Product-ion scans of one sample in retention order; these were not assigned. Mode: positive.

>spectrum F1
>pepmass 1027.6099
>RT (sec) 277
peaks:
464.1731; 5,
464.2812; 100,
465.2874; 24,
466.2830; 12,
482.2885; 46,
483.2940; 12,
500.3037; 22,
522.2816; 11,
523.2852; 8,
524.2873; 5
//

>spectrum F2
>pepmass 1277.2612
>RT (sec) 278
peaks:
464.2852; 100,
465.2742; 22,
482.2963; 68,
483.2625; 15,
483.3010; 13,
500.2394; 15,
500.3047; 38,
522.2873; 14,
999.6039; 28,
1000.5961; 23
//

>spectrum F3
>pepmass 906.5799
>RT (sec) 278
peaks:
201.1656; 3,
339.2652; 5,
464.2819; 100,
465.2844; 30,
466.2827; 8,
467.2868; 2,
482.2898; 11,
483.2975; 3
//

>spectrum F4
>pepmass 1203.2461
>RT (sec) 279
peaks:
464.2816; 100,
465.2821; 26,
482.2931; 59,
483.2958; 25,
500.2967; 33,
501.3046; 18,
522.2873; 13,
999.6208; 30,
1000.5016; 9,
1000.6042; 15
//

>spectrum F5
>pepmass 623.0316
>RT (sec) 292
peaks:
331.9515; 14,
393.9717; 29,
413.9765; 14,
415.9704; 17,
455.9818; 18,
475.9934; 22,
477.9897; 37,
540.0079; 100,
558.0168; 33,
623.0315; 93
//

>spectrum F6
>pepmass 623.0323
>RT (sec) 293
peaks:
393.9709; 22,
413.9768; 17,
415.9724; 17,
455.9897; 23,
475.9952; 23,
477.9875; 45,
540.0035; 100,
541.0089; 14,
558.0178; 37,
623.0341; 95
//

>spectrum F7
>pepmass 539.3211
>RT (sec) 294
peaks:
161.1352; 8,
173.1382; 11,
199.1492; 10,
255.2114; 100,
256.2153; 29,
309.2577; 26,
310.2625; 9,
327.2696; 19,
502.2271; 8,
520.2339; 12
//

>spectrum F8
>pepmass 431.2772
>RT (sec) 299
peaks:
95.0877; 7,
119.0904; 7,
121.1058; 9,
161.1403; 10,
187.1557; 8,
201.1595; 9,
215.1749; 14,
245.1823; 10,
255.1941; 8,
431.2723; 100
//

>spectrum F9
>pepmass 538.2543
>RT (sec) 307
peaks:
148.0131; 6,
184.0660; 9,
255.2088; 7,
439.3150; 6,
457.3245; 7,
502.2241; 13,
520.2441; 26,
521.2062; 9,
521.2412; 14,
538.2483; 100
//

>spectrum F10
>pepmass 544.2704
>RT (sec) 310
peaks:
184.0755; 6,
197.1320; 10,
271.2005; 6,
283.2489; 7,
387.2590; 6,
505.2329; 7,
509.2744; 6,
526.2526; 8,
542.2533; 8,
544.2687; 100
//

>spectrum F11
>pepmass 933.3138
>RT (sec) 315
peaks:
294.2811; 33,
312.2888; 90,
313.2876; 27,
413.2551; 18,
441.3366; 75,
442.3416; 20,
522.2866; 28,
542.2498; 13,
544.2626; 100,
545.2853; 28
//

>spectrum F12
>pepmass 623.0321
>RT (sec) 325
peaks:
393.9701; 27,
413.9781; 16,
415.9695; 17,
455.9882; 19,
475.9934; 27,
477.9869; 49,
540.0079; 100,
541.0082; 12,
558.0165; 32,
623.0343; 92
//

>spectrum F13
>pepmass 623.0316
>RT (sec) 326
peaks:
331.9541; 20,
393.9716; 25,
413.9763; 20,
415.9742; 15,
455.9874; 19,
475.9959; 21,
477.9882; 37,
540.0083; 100,
558.0167; 41,
623.0316; 95
//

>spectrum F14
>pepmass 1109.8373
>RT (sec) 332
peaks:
385.2705; 64,
386.2738; 18,
403.1921; 5,
403.2808; 100,
404.2855; 31,
405.2934; 4,
426.2999; 9,
427.3033; 3,
747.5523; 15,
748.5566; 6
//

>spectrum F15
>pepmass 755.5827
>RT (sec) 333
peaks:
255.2106; 100,
256.2107; 20,
273.2202; 13,
309.2547; 22,
327.2676; 43,
328.2676; 11,
345.2756; 24,
357.2147; 9,
357.2784; 91,
358.2824; 29
//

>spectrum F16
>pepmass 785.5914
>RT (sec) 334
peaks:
147.1233; 10,
182.1275; 6,
184.0742; 50,
187.1504; 8,
215.1813; 8,
357.2760; 100,
358.2803; 27,
369.2798; 11,
387.2933; 10,
445.2679; 8
//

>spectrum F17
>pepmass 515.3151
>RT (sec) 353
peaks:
104.1107; 32,
146.9842; 10,
184.0768; 5,
313.2744; 17,
314.2733; 4,
459.2465; 100,
460.2519; 6,
464.2739; 4,
478.2618; 3,
478.3280; 5
//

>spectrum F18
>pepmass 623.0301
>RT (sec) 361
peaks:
331.9519; 15,
393.9673; 27,
413.9742; 18,
415.9683; 18,
455.9840; 18,
475.9886; 22,
477.9879; 49,
540.0039; 100,
558.0064; 26,
623.0305; 96
//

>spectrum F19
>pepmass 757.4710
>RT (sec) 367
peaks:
133.0921; 1,
134.0948; 1,
184.0764; 4,
185.0745; 1,
233.1955; 1,
277.2204; 2,
278.2201; 2,
299.0592; 1,
754.5132; 1,
757.4711; 100
//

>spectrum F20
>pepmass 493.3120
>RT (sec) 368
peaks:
104.1126; 1,
125.0050; 1,
127.0394; 1,
155.0691; 2,
156.0738; 1,
171.0631; 1,
184.0770; 13,
232.0978; 1,
381.1909; 1,
493.3135; 100
//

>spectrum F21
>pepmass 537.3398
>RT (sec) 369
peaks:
121.0655; 2,
142.0618; 1,
171.0657; 3,
184.0750; 4,
215.0821; 2,
234.1975; 2,
319.9693; 1,
437.2858; 1,
520.2086; 1,
537.3373; 100
//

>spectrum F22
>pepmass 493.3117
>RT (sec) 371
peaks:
104.1162; 5,
125.0016; 7,
127.0428; 5,
154.0288; 6,
171.0587; 5,
184.0103; 5,
184.0758; 79,
194.9904; 5,
228.9685; 5,
493.3132; 100
//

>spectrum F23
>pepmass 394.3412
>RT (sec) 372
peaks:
114.0449; 7,
114.0713; 20,
153.0384; 8,
213.1699; 7,
362.3124; 17,
376.2041; 7,
376.2346; 7,
376.3292; 73,
377.3207; 18,
394.3397; 100
//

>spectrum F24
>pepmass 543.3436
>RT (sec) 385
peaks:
104.1095; 40,
140.0693; 10,
146.9850; 19,
184.0773; 9,
216.0701; 6,
310.2986; 9,
341.3036; 21,
477.2140; 6,
487.2775; 100,
488.2816; 5
//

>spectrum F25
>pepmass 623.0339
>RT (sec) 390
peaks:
331.9521; 14,
393.9666; 20,
413.9827; 13,
415.9734; 14,
455.9891; 20,
475.9885; 25,
477.9891; 45,
540.0037; 100,
558.0163; 35,
623.0334; 87
//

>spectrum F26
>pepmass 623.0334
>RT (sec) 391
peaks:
393.9727; 21,
413.9756; 21,
415.9751; 21,
455.9903; 14,
475.9904; 21,
477.9911; 38,
540.0048; 100,
541.0087; 13,
558.0164; 31,
623.0306; 84
//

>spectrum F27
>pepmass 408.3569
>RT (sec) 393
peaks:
126.0710; 5,
128.0853; 5,
184.0716; 7,
264.2543; 3,
305.2920; 5,
348.3359; 4,
376.3289; 100,
377.3328; 24,
378.3326; 4,
408.3582; 18
//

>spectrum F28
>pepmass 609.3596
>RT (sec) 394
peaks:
184.0314; 3,
184.0734; 5,
186.0759; 3,
307.0954; 3,
314.6603; 3,
329.2363; 3,
334.1651; 3,
427.9182; 3,
553.2568; 4,
609.3581; 100
//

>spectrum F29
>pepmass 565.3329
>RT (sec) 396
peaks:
104.1185; 6,
184.0762; 16,
206.9980; 5,
228.9783; 6,
307.1595; 5,
477.2326; 5,
565.3356; 100
//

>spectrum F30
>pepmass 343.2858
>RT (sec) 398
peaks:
125.0024; 5,
126.9799; 5,
149.1424; 5,
159.1217; 9,
184.0755; 100,
185.0821; 18,
202.1098; 6,
264.2222; 6,
264.2667; 48,
341.2561; 9
//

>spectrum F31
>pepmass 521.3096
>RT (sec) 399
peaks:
104.1071; 13,
148.0083; 8,
184.0357; 7,
184.0747; 100,
185.0825; 5,
339.2837; 4,
341.2960; 4,
486.2529; 7,
486.2753; 8,
521.3113; 42
//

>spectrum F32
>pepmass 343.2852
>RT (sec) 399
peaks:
125.0030; 5,
133.1036; 5,
161.0979; 8,
184.0753; 100,
256.2659; 5,
264.2639; 37,
265.2730; 12,
266.2753; 5,
281.1906; 4,
335.0064; 6
//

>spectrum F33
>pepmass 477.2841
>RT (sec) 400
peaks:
109.0839; 84,
125.0070; 70,
154.0300; 100,
186.0795; 77,
192.1009; 70,
193.0957; 71,
199.9721; 75,
326.3506; 83,
449.1948; 85
//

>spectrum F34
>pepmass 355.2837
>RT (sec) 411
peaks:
109.1031; 20,
125.0007; 14,
163.1504; 21,
184.0743; 100,
185.0791; 9,
245.2249; 15,
246.2388; 10,
263.2389; 11,
264.2701; 54,
265.2725; 30
//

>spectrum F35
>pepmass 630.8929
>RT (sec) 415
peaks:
121.0673; 28,
131.0730; 38,
133.0873; 52,
147.0867; 40,
149.0622; 60,
177.1108; 61,
193.1183; 25,
233.1945; 100,
234.1890; 23,
277.2177; 76
//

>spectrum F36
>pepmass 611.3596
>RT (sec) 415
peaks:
119.0839; 4,
121.0689; 6,
133.0873; 5,
149.0642; 15,
150.0681; 6,
165.0943; 3,
233.1877; 8,
277.2211; 7,
608.8723; 5,
611.3560; 100
//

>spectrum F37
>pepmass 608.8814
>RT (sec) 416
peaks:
121.0706; 26,
131.0767; 17,
133.0856; 20,
149.0615; 50,
175.1007; 20,
177.1174; 17,
233.1933; 100,
277.2137; 48,
278.2191; 25,
407.2058; 17
//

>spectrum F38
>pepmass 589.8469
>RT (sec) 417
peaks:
105.0394; 3,
121.0681; 6,
149.0637; 10,
165.0925; 4,
175.0982; 4,
233.1901; 7,
234.1972; 3,
277.2142; 12,
407.2081; 4,
589.8494; 100
//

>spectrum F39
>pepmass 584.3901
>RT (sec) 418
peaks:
121.0718; 30,
133.0875; 79,
149.0634; 46,
175.0943; 33,
177.1210; 53,
233.1929; 100,
264.2728; 36,
277.1599; 34,
277.2176; 50,
278.2273; 40
//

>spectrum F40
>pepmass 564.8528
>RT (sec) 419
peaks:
119.0871; 21,
121.0682; 38,
133.0867; 38,
147.0821; 27,
149.0603; 26,
177.1155; 22,
233.1939; 100,
234.1962; 34,
277.2181; 75,
278.2180; 22
//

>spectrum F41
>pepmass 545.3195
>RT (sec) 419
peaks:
121.0672; 2,
147.0830; 1,
149.0613; 2,
233.1918; 4,
277.2158; 2,
303.1423; 1,
375.2038; 1,
542.3079; 1,
542.8184; 2,
545.3178; 100
//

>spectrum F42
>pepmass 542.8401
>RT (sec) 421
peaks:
119.0905; 25,
121.0661; 24,
133.0894; 34,
149.0634; 20,
175.1005; 19,
177.1178; 18,
233.1908; 100,
277.2140; 34,
375.1690; 18,
375.2040; 18
//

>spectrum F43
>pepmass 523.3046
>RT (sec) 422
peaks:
147.0822; 2,
148.0085; 1,
184.0730; 7,
233.1913; 2,
341.3008; 3,
486.2581; 3,
487.2711; 2,
520.2898; 2,
520.7965; 2,
523.3047; 100
//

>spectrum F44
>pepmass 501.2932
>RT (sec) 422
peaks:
121.0701; 3,
215.1825; 1,
233.1882; 3,
264.2660; 1,
277.2107; 1,
464.2860; 3,
465.2467; 1,
498.2877; 2,
498.7713; 2,
501.2916; 100
//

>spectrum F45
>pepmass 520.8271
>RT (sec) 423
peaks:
104.1126; 58,
133.0924; 48,
147.0852; 34,
148.0024; 66,
149.0638; 28,
184.0609; 100,
233.1897; 74,
234.1886; 28,
277.2226; 46,
486.2675; 70
//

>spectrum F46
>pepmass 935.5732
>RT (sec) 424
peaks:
133.0867; 1,
177.1103; 1,
221.1386; 1,
368.2683; 1,
931.6184; 2,
932.6221; 1,
935.5714; 100
//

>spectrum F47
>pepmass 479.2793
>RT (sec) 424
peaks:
184.0804; 4,
199.0979; 3,
223.0680; 7,
233.1913; 5,
277.2063; 3,
299.0662; 7,
341.3095; 4,
349.1643; 3,
476.2705; 6,
479.2798; 100
//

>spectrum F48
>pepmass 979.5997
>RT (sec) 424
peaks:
131.0717; 3,
133.0931; 5,
184.0591; 4,
184.0754; 7,
666.4914; 3,
667.4507; 3,
725.5591; 4,
975.6333; 4,
976.6425; 4,
979.6048; 100
//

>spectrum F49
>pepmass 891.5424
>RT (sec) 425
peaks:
184.0756; 1,
219.1785; 1,
887.5883; 1,
888.5896; 1,
891.5427; 100
//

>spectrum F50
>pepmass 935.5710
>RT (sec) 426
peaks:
133.0744; 1,
133.0843; 1,
184.0794; 2,
278.2137; 2,
323.2285; 1,
367.2711; 1,
725.5403; 1,
931.6197; 2,
932.6321; 1,
935.5698; 100
//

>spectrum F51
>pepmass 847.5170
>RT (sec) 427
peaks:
177.1110; 1,
184.0746; 1,
220.1823; 1,
843.5723; 1,
844.5748; 1,
847.5159; 100
//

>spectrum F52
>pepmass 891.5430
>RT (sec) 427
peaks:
117.0771; 1,
131.0755; 1,
184.0704; 2,
219.1683; 1,
233.1941; 1,
355.0733; 1,
464.2867; 1,
887.5900; 1,
888.6013; 1,
891.5436; 100
//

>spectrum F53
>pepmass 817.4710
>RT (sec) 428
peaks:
125.0019; 2,
149.0611; 3,
184.0751; 100,
185.0789; 7,
817.4689; 55
//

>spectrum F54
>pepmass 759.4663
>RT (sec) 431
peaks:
184.0748; 15,
185.0792; 1,
759.4649; 100
//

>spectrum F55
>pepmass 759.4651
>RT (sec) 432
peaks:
133.0872; 1,
184.0755; 34,
185.0774; 3,
759.4651; 100
//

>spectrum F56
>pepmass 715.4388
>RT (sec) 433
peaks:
184.0760; 8,
185.0741; 1,
219.1701; 1,
238.1393; 1,
369.2756; 1,
715.4384; 100
//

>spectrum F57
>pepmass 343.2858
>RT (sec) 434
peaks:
109.0997; 8,
125.0035; 14,
184.0739; 100,
185.0695; 8,
264.1992; 6,
264.2192; 6,
264.2674; 49,
265.2716; 16,
327.0814; 6,
341.3134; 12
//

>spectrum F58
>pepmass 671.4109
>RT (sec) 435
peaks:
184.0728; 1,
217.0824; 1,
437.2068; 1,
599.3251; 1,
671.4139; 100
//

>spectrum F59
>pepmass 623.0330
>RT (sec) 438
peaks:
331.9481; 13,
393.9678; 18,
413.9751; 15,
455.9867; 16,
475.9895; 23,
477.9864; 36,
540.0039; 81,
541.0148; 19,
558.0168; 33,
623.0335; 100
//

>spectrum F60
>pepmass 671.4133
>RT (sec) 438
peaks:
133.0928; 5,
184.0776; 9,
249.1065; 4,
341.2602; 4,
349.2058; 6,
465.2497; 5,
533.3869; 5,
544.2526; 6,
669.4075; 6,
671.4191; 100
//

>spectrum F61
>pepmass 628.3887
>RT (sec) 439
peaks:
168.9652; 11,
184.0379; 11,
299.0699; 16,
347.2623; 10,
393.1878; 17,
427.3328; 11,
628.3907; 100
//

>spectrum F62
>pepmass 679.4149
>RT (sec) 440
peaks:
135.0058; 4,
149.0576; 6,
150.0662; 5,
184.0454; 4,
184.0760; 54,
185.0713; 4,
622.0196; 5,
677.3878; 6,
677.4420; 5,
679.4171; 100
//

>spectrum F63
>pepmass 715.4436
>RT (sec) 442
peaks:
121.1033; 4,
162.9993; 3,
175.1082; 3,
184.0750; 100,
185.0757; 13,
189.1063; 3,
253.0270; 3,
341.3144; 4,
472.1228; 3,
543.4874; 5
//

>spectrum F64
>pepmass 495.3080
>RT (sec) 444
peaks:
111.0356; 3,
158.9761; 3,
174.0676; 3,
184.0712; 15,
217.0770; 3,
234.0928; 4,
314.2649; 3,
349.2008; 3,
383.1812; 5,
495.3076; 100
//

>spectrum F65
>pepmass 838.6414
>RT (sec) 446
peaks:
146.9863; 11,
184.0753; 100,
185.0817; 8,
542.4918; 4,
654.6125; 12,
655.6214; 9,
656.6295; 6,
666.4790; 4,
778.6097; 12,
779.6007; 8
//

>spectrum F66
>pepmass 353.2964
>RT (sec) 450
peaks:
125.0043; 9,
184.0759; 100,
185.0802; 11,
256.2697; 2,
264.1991; 3,
264.2701; 58,
265.2750; 16,
266.2747; 3
//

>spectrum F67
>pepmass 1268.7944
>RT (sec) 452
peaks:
126.0574; 10,
186.0786; 15,
204.0880; 100,
205.0890; 16,
407.1670; 69,
408.1695; 12,
502.4975; 7,
520.5122; 17,
521.5016; 9,
682.5667; 12
//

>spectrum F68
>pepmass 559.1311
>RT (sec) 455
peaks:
184.0719; 5,
223.0739; 3,
225.0486; 5,
227.0309; 5,
227.0489; 4,
285.0100; 3,
287.0159; 2,
299.0672; 5,
357.0646; 4,
559.1288; 100
//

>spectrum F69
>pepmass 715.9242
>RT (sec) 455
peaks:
138.0558; 18,
144.0670; 16,
168.0691; 13,
184.0754; 50,
186.0779; 49,
204.0895; 100,
205.0899; 8,
264.2671; 46,
265.2690; 7,
520.5046; 20
//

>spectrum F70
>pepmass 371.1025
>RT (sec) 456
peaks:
147.1229; 16,
167.0591; 34,
268.9836; 32,
283.0252; 23,
285.0124; 100,
285.9954; 15,
299.0621; 51,
300.0532; 18,
303.0237; 30,
304.0216; 15
//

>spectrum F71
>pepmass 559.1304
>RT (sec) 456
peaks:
184.0763; 3,
223.0686; 5,
225.0480; 4,
227.0471; 4,
228.0465; 3,
285.0082; 5,
287.0147; 4,
301.0620; 6,
357.0742; 4,
559.1309; 100
//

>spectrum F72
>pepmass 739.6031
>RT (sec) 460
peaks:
184.0761; 48,
186.0621; 6,
204.0762; 6,
264.2755; 6,
265.2694; 5,
381.2931; 100,
382.3065; 19,
383.1868; 6,
557.5308; 5,
672.2106; 5
//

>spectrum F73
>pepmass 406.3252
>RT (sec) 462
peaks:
105.1031; 3,
107.0870; 5,
124.9772; 4,
125.0035; 10,
135.0118; 3,
184.0743; 100,
185.0815; 4,
264.2662; 46,
265.2722; 7,
368.3847; 3
//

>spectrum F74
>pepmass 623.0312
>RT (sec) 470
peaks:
331.9560; 19,
393.9679; 27,
413.9714; 15,
455.9906; 14,
475.9886; 23,
477.9916; 42,
540.0066; 100,
541.0129; 15,
558.0157; 31,
623.0317; 77
//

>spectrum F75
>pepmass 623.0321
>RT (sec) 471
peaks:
331.9512; 17,
351.9613; 13,
393.9738; 34,
415.9684; 25,
455.9807; 20,
475.9949; 27,
477.9829; 40,
540.0082; 100,
558.0156; 25,
623.0286; 84
//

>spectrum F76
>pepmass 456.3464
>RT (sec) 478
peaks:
245.1868; 7,
297.1849; 14,
299.2229; 7,
313.2524; 37,
314.2531; 9,
340.2609; 12,
382.2748; 13,
400.2771; 13,
401.2996; 7,
456.3456; 100
//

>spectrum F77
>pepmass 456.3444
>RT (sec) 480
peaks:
166.1579; 16,
184.0725; 11,
297.1695; 10,
297.1893; 12,
313.2042; 9,
313.2531; 43,
340.2570; 10,
382.2624; 8,
400.2897; 9,
456.3460; 100
//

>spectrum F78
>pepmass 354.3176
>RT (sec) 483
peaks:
99.0666; 6,
117.0741; 14,
125.0029; 9,
141.1225; 7,
149.1076; 5,
184.0446; 13,
184.0751; 100,
256.2644; 8,
264.2690; 31,
265.2753; 14
//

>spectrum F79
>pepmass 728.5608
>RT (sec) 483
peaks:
146.9846; 8,
184.0752; 100,
339.2905; 48,
340.2971; 17,
390.2748; 16,
542.4891; 19,
543.4949; 8,
544.5030; 8,
666.4742; 12,
668.5159; 7
//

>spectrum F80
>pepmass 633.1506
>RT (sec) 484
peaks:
224.0684; 3,
225.0482; 3,
264.2701; 3,
286.0087; 2,
287.0164; 2,
299.0638; 3,
301.0569; 3,
355.0700; 3,
357.0651; 4,
633.1490; 100
//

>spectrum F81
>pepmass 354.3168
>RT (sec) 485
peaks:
99.0674; 5,
112.0452; 4,
125.0042; 13,
161.1019; 5,
184.0423; 11,
184.0767; 100,
186.0752; 10,
264.2647; 31,
265.2794; 6,
285.0032; 8
//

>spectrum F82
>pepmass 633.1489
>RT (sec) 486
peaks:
223.0713; 2,
225.0432; 3,
286.0097; 2,
287.0031; 5,
299.0652; 3,
301.0321; 2,
355.0583; 3,
356.0709; 3,
357.0674; 3,
633.1468; 100
//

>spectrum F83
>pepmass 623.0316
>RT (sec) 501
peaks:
331.9538; 19,
393.9698; 25,
413.9783; 17,
415.9723; 18,
455.9827; 28,
475.9937; 27,
477.9909; 39,
540.0073; 100,
558.0139; 29,
623.0302; 88
//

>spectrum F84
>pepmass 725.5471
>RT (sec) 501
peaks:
121.1013; 13,
184.0712; 48,
247.2494; 10,
339.2887; 100,
340.2964; 15,
390.2747; 17,
542.4911; 33,
543.4868; 11,
544.5037; 14,
667.4707; 12
//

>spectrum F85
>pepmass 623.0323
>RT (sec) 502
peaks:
331.9525; 20,
393.9695; 26,
413.9760; 30,
415.9727; 18,
455.9853; 23,
475.9938; 25,
477.9903; 52,
540.0070; 100,
558.0139; 39,
623.0311; 83
//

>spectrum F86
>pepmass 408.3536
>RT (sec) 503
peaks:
125.0035; 4,
134.0239; 3,
184.0056; 3,
184.0767; 100,
185.0759; 9,
264.2679; 53,
265.2690; 15,
266.2607; 4,
360.3093; 3,
368.3969; 3
//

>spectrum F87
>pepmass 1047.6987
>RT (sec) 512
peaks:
146.9832; 7,
238.1187; 5,
264.2633; 6,
321.2228; 4,
331.2703; 4,
654.6257; 7,
794.3148; 4,
883.7755; 7,
1044.7305; 7,
1047.7078; 100
//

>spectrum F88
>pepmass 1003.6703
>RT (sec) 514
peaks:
109.1073; 4,
184.0798; 4,
263.1497; 4,
655.5836; 4,
837.6636; 5,
837.7120; 4,
838.6896; 7,
939.5894; 10,
940.5912; 4,
1003.6703; 100
//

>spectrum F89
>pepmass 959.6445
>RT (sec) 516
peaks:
105.0747; 3,
140.0759; 3,
184.0768; 13,
286.9983; 3,
305.9713; 5,
390.1965; 3,
651.5226; 3,
956.6440; 3,
957.6883; 3,
959.6498; 100
//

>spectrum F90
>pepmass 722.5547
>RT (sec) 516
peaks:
146.9872; 3,
184.0732; 88,
185.0821; 7,
186.0813; 7,
203.0535; 4,
282.2687; 4,
464.2353; 3,
542.4940; 9,
666.4351; 5,
722.5535; 100
//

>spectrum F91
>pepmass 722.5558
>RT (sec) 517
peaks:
107.9680; 4,
184.0743; 100,
185.0782; 7,
186.0839; 7,
442.2633; 4,
542.4949; 13,
666.5054; 5,
667.4966; 5,
681.4824; 4,
722.5583; 62
//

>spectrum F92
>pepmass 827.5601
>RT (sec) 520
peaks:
146.9802; 3,
162.9555; 4,
184.0734; 56,
185.0811; 5,
264.2609; 8,
284.8129; 3,
305.9702; 6,
528.2642; 2,
825.5358; 3,
827.5667; 100
//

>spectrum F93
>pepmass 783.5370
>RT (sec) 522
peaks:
146.9847; 5,
164.0120; 2,
184.0742; 100,
185.0663; 2,
783.5393; 35
//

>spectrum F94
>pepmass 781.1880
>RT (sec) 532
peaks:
184.0744; 4,
223.0653; 2,
299.0642; 3,
355.0700; 4,
356.0691; 3,
357.0707; 2,
359.0224; 2,
361.0298; 1,
431.0761; 2,
781.1881; 100
//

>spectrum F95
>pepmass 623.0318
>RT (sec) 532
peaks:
393.9625; 22,
413.9727; 21,
415.9717; 18,
455.9878; 27,
475.9947; 39,
477.9892; 49,
539.9348; 16,
540.0077; 100,
558.0237; 24,
623.0359; 84
//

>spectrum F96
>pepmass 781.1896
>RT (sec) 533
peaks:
184.0750; 5,
299.0600; 3,
300.0644; 2,
301.0446; 2,
355.0669; 3,
356.0735; 3,
357.0593; 3,
359.0329; 2,
360.0296; 2,
781.1900; 100
//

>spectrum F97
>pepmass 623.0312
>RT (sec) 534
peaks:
331.9522; 22,
393.9674; 35,
413.9776; 32,
415.9738; 23,
455.9667; 13,
475.9924; 33,
477.9857; 52,
540.0013; 100,
558.0165; 28,
623.0342; 67
//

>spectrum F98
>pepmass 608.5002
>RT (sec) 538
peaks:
107.9700; 5,
184.8948; 10,
200.9557; 6,
242.8446; 5,
242.9962; 5,
264.2708; 15,
265.2710; 5,
270.9716; 9,
544.2659; 7,
608.4966; 100
//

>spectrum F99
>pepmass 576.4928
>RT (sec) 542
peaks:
135.0091; 3,
142.9435; 2,
176.0746; 3,
371.7901; 3,
473.1393; 3,
576.4952; 100
//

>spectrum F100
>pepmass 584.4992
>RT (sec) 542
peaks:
134.9740; 2,
175.9550; 3,
177.0245; 3,
195.0724; 3,
242.8481; 3,
258.8684; 2,
264.2701; 14,
265.2791; 3,
566.4768; 3,
584.4977; 100
//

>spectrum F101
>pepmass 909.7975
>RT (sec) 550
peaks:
226.9529; 5,
305.9881; 6,
603.5167; 7,
605.5370; 17,
606.5599; 9,
625.5215; 14,
626.4055; 5,
627.5364; 9,
907.7778; 8,
909.7843; 100
//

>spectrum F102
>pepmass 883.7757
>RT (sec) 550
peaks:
577.4915; 8,
579.5427; 15,
599.5120; 8,
600.5209; 7,
605.5049; 6,
605.5460; 7,
627.5359; 7,
881.6379; 7,
881.7705; 6,
883.7692; 100
//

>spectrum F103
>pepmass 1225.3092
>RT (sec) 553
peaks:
225.0572; 32,
299.0659; 33,
355.0697; 94,
356.0725; 80,
357.0734; 43,
371.0949; 100,
372.1015; 39,
429.0836; 82,
431.0808; 38,
447.1129; 33
//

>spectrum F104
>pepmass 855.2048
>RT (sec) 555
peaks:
223.0649; 2,
299.0624; 3,
300.0630; 1,
355.0685; 3,
356.0675; 3,
357.0627; 3,
359.0299; 1,
360.0252; 1,
373.0867; 1,
855.2032; 100
//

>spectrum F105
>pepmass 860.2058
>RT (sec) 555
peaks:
146.9831; 4,
226.9528; 3,
855.9675; 3,
856.0068; 4,
856.0972; 6,
856.2057; 57,
857.2064; 100,
857.9711; 4,
858.2020; 81,
860.1999; 30
//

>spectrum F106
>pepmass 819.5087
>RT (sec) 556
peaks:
184.0755; 51,
185.0806; 11,
239.0907; 9,
286.0141; 7,
762.3418; 16,
762.4463; 100,
763.3665; 16,
763.4578; 44,
764.4476; 14,
819.5183; 19
//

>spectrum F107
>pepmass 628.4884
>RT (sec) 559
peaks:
560.5002; 100,
561.5035; 32,
562.5050; 11
//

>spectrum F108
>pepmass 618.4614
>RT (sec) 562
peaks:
351.9561; 12,
393.9760; 21,
455.9799; 17,
476.0258; 14,
477.9853; 20,
539.9957; 76,
558.0012; 14,
560.4001; 15,
560.5024; 100,
561.5139; 26
//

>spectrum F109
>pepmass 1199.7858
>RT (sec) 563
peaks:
676.3668; 3,
730.3072; 6,
1197.7601; 6,
1199.7856; 100
//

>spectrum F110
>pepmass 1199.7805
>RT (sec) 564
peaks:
140.0673; 5,
158.9646; 5,
201.1168; 5,
226.9491; 7,
620.2801; 5,
1197.7803; 6,
1199.7716; 100
//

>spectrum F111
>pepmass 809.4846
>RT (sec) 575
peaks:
146.9842; 59,
167.9883; 40,
185.9939; 31,
480.2443; 68,
487.2196; 32,
488.2347; 26,
552.2198; 31,
672.6161; 90,
751.5621; 27,
809.4891; 100
//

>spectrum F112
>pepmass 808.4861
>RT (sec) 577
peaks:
167.9827; 13,
184.0786; 12,
185.9937; 15,
373.2105; 20,
480.2418; 12,
552.2417; 16,
553.2326; 9,
603.5243; 9,
672.6264; 20,
808.4890; 100
//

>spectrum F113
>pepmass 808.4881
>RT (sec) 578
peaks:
146.9882; 12,
167.9869; 15,
373.2054; 13,
374.2167; 9,
415.2104; 15,
480.2482; 13,
487.2256; 11,
552.2461; 15,
672.6179; 11,
808.4875; 100
//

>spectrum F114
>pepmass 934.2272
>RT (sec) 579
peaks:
216.9265; 7,
226.9566; 7,
808.4816; 13,
929.1898; 6,
930.1506; 11,
930.2343; 46,
931.0730; 6,
931.2210; 100,
932.0986; 12,
932.2281; 58
//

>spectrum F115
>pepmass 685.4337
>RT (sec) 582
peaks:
685.1464; 1,
685.4345; 100
//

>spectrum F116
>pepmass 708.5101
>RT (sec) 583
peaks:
439.1983; 29,
495.2623; 82,
496.2729; 31,
551.3267; 100,
552.3293; 24,
607.3922; 93,
608.3985; 41,
663.3599; 15,
663.4548; 47,
664.4489; 21
//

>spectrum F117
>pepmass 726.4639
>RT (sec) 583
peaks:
685.4339; 100,
686.4375; 46,
687.4395; 11
//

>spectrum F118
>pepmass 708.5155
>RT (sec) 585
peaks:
495.2644; 96,
496.2602; 31,
551.3300; 100,
552.3339; 23,
607.3851; 66,
608.3935; 32,
609.3993; 14,
663.4534; 38,
664.4211; 14,
664.4536; 16
//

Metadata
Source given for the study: animalia
Acquired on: maXis
Preparation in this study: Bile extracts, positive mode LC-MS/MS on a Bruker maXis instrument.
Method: positive mode LC-MS/MS, maXis
Material: bile
Data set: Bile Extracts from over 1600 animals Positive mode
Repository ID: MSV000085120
